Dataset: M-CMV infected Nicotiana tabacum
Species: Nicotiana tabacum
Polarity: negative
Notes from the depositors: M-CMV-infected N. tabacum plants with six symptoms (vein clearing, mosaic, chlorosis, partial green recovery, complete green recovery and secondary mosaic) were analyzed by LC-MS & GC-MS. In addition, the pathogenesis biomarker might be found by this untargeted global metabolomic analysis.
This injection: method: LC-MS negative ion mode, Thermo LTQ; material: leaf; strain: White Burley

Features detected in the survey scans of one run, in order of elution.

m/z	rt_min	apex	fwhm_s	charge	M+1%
398.0	5.68	7.8e3	5	-	-
937.6	5.69	3.6e5	8	1	72
485.5	5.69	7.1e4	2	1	32
594.2	5.69	4.2e4	2	1	35
831.7	5.69	4.0e4	10	-	-
580.1	5.69	3.0e4	2	-	-
924.5	5.69	2.5e4	8	1	54
887.3	5.69	1.7e4	21	-	-
833.7	5.69	1.5e4	23	-	-
295.4	5.69	8.8e3	4	1	28
639.2	5.69	7.6e3	3	1	40
939.6	5.71	1.4e5	7	-	-
923.5	5.71	4.4e4	7	-	-
499.5	5.72	1.6e5	2	1	28
773.3	5.72	1.3e5	6	1	44
936.9	5.72	8.5e4	3	-	-
885.2	5.72	1.5e4	12	-	-
926.5	5.72	8.0e3	6	-	-
515.4	5.73	2.2e4	2	1	25
511.5	5.73	1.6e4	2	1	32
653.5	5.74	4.7e4	2	1	39
711.0	5.74	3.1e4	2	1	35
350.9	5.74	1.7e4	3	-	-
357.2	5.74	1.3e4	9	1	25
697.1	5.74	1.3e4	3	-	-
394.3	5.74	1.2e4	2	-	-
886.3	5.74	1.1e4	20	-	-
839.7	5.74	8.8e3	5	1	45
599.4	5.75	5.6e4	3	1	49
277.4	5.75	8.8e3	2	-	-
598.6	5.76	1.1e4	4	-	-
513.5	5.76	1.0e4	5	-	-
593.9	5.76	4.7e4	3	1	32
580.3	5.76	2.5e4	2	1	39
525.5	5.76	2.3e4	2	1	37
649.7	5.76	9.2e3	5	-	-
461.6	5.76	8.4e3	2	1	44
878.6	5.76	7.5e3	5	1	45
318.6	5.77	5.0e6	2	1	18
637.6	5.77	3.9e5	2	1	32
636.6	5.77	2.0e5	2	-	-
664.8	5.77	2.5e4	3	1	37
663.9	5.77	2.3e4	4	-	-
764.6	5.77	1.9e4	2	1	71
364.3	5.77	1.2e4	2	1	38
157.2	5.77	1.0e4	3	-	-
763.8	5.77	9.4e3	2	-	-
95.0	5.77	8.4e3	99	-	-
317.7	5.78	1.5e6	2	-	-
316.8	5.78	2.0e5	2	-	-
635.8	5.78	7.5e4	2	-	-
703.6	5.78	3.6e4	2	1	29
664.5	5.78	2.5e4	3	1	36
315.9	5.78	2.5e4	2	-	-
663.5	5.78	1.4e4	2	-	-
722.5	5.78	1.3e4	2	1	50
452.3	5.78	3.3e4	2	1	24
387.5	5.78	1.2e4	2	1	32
395.2	5.80	1.5e4	3	1	22
667.4	5.80	1.4e4	5	-	-
394.3	5.80	1.1e4	1	-	-
515.2	5.80	8.3e3	3	1	54
395.0	5.80	1.7e4	4	1	20
634.8	5.80	1.4e4	8	-	-
602.4	5.80	1.4e4	2	1	43
515.4	5.80	1.1e4	2	1	41
679.4	5.80	1.0e4	2	1	65
356.9	5.80	8.7e3	5	-	-
283.4	5.81	6.0e6	2	1	18
567.1	5.81	6.4e5	1	1	33
629.3	5.81	3.0e4	2	1	45
730.3	5.81	1.9e4	2	1	53
329.2	5.81	1.7e4	2	1	25
687.2	5.81	1.4e4	2	1	52
615.2	5.81	1.2e4	2	1	64
367.2	5.81	1.2e4	2	-	-
751.4	5.81	1.2e4	11	-	-
343.2	5.81	9.5e3	2	-	-
381.1	5.81	8.6e3	2	-	-
628.6	5.81	7.9e3	3	-	-
584.9	5.82	7.7e4	2	1	28
729.2	5.82	2.3e4	2	-	-
653.3	5.82	2.3e4	2	1	42
570.2	5.82	8.1e3	2	-	-
842.7	5.82	7.6e3	2	-	-
300.9	5.82	5.5e4	2	1	15
227.3	5.82	3.8e4	2	1	16
659.6	5.82	3.5e4	4	1	58
135.0	5.82	1.8e4	4	-	-
641.5	5.82	1.3e4	3	-	-
637.0	5.82	9.3e3	8	-	-
633.8	5.82	8.5e3	9	-	-
373.4	5.82	8.4e3	25	-	-
417.4	5.82	7.9e3	9	-	-
658.8	5.83	1.3e4	3	-	-
401.0	5.85	5.6e4	3	1	22
599.4	5.85	2.7e4	2	1	39
311.4	5.85	1.4e4	2	1	34
357.0	5.85	3.1e4	3	1	25
400.4	5.85	2.9e4	3	-	-
